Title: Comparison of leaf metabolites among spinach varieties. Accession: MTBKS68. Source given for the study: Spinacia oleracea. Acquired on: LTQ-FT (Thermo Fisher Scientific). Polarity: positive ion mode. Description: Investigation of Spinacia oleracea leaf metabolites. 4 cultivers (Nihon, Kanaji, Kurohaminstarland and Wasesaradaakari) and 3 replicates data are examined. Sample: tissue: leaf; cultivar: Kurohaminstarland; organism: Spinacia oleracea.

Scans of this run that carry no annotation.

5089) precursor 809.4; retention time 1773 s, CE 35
760.5:999 780.4:957 761.6:453 781.3:346 791.3:340 742.2:293 686.4:275 680.3:271 676.5:264 792.4:212

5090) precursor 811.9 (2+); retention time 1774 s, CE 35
737.5:999 680.6:743 736.7:460 1166.5:225 788.8:215 666.6:207 723.4:161 1165.5:135 681.4:125 794.3:113

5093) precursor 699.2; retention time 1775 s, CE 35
347.1:999 353.0:131 260.1:89 331.1:59 314.1:52 332.1:39 335.0:26

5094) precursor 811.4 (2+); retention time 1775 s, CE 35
736.7:999 680.3:666 737.4:404 723.0:240 788.5:204 1165.5:170 666.2:157 1164.7:109 1222.4:102 793.6:102

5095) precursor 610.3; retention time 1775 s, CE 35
449.2:999 398.2:962 448.1:684 397.2:661 578.3:334 195.2:177 366.3:135 436.2:130 437.3:109 369.3:106

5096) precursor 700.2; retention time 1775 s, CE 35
347.1:999 348.1:945 353.0:170 354.1:149 332.1:91 260.1:80 261.1:76 331.1:72 315.1:37 314.1:36

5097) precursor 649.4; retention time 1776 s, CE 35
345.2:999 627.5:692 329.2:675 279.3:542 487.0:493 419.9:436 605.3:350 478.3:310 437.2:265 409.2:239

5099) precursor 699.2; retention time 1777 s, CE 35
347.1:999 353.0:130 260.1:93 331.0:60 314.1:52 332.1:40 335.0:23

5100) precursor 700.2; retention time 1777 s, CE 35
347.2:999 348.2:988 353.0:156 354.1:133 332.2:111 260.2:100 331.1:80 261.2:78 314.2:45 315.2:43

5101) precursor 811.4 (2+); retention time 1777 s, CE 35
736.9:999 680.2:455 788.5:206 1165.5:186 666.2:138 681.0:135 1164.4:98 723.1:95 793.7:86 1066.5:67

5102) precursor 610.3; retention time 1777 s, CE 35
449.2:999 398.3:933 397.3:625 448.2:476 578.3:284 195.1:184 366.3:134 437.2:112 369.3:106 577.7:96

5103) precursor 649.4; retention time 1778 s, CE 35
344.9:999 575.3:431 586.2:330 631.3:318 635.3:314 622.5:258 519.6:246 617.6:234 439.4:226 603.2:222

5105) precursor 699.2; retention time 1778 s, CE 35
347.1:999 353.1:162 260.1:84 331.0:62 314.1:38 332.2:33 299.1:24 335.0:23 289.2:21

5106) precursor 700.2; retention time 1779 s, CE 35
347.1:999 348.1:995 353.0:151 354.0:127 260.1:110 332.1:99 261.1:77 331.0:70 314.0:48 315.1:42

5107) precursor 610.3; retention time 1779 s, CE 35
449.2:999 398.2:965 397.1:467 448.2:466 578.4:222 195.2:136 577.8:120 366.2:119 437.2:100 368.2:85

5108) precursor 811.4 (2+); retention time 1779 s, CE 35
736.9:999 680.5:420 788.5:169 1165.5:117 666.2:114 722.9:106 1164.7:90 679.8:82 793.6:81 1222.5:67

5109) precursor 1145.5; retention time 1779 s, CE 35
1127.5:999 464.2:149

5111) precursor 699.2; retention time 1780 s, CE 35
347.1:999 353.1:150 260.1:75 331.0:64 314.2:44 332.1:35 335.1:24 299.0:24 271.1:22 289.1:21

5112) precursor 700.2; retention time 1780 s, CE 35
348.1:999 347.1:960 353.0:155 354.0:124 260.1:100 332.1:92 261.1:72 331.1:63 314.1:40 315.1:38

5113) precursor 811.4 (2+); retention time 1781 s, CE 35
736.9:999 680.2:405 788.3:153 666.3:153 680.9:147 1165.5:132 793.6:92 722.8:90 1164.6:82 1222.5:74

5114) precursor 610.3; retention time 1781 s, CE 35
398.3:999 449.2:942 448.2:732 397.2:725 578.3:318 195.1:165 369.3:119 366.2:119 437.2:102 436.2:101

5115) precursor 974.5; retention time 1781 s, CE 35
915.1:999 812.4:766 816.1:676 610.6:618 912.7:566 720.5:547 873.8:385 680.4:356 641.8:263 906.7:137

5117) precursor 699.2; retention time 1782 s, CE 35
347.1:999 353.0:153 260.1:97 331.1:67 314.0:54 332.0:41 334.9:27 289.1:24

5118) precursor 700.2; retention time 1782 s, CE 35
348.1:999 347.1:898 353.1:177 354.1:150 260.1:106 332.1:94 261.2:79 331.1:65 314.1:57 315.1:31

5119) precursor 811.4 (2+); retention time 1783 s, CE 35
737.2:999 680.4:567 736.5:225 788.5:212 1165.5:171 722.8:118 666.2:99 793.4:97 1066.5:85 1166.6:83

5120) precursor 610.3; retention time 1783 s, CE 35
449.2:999 398.2:931 448.2:729 397.2:692 578.2:307 195.2:160 366.3:134 437.3:128 369.3:109 365.2:96

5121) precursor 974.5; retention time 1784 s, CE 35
943.8:999 890.4:973 775.4:972 731.8:817 841.3:806 916.1:781 906.4:706 956.8:507 845.4:399 858.9:378

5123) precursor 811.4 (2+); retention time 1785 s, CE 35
736.7:999 680.2:570 737.5:286 1165.5:198 788.2:194 681.0:124 1164.4:115 722.8:111 666.6:110 793.6:98

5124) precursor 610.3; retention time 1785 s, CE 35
398.2:999 449.2:991 448.2:681 397.2:596 578.2:336 195.1:183 366.3:139 369.3:111 437.2:105 577.4:89

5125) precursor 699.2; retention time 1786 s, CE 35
347.1:999 353.0:119 260.1:101 331.0:62 332.1:49 314.0:43 289.1:21 317.2:21
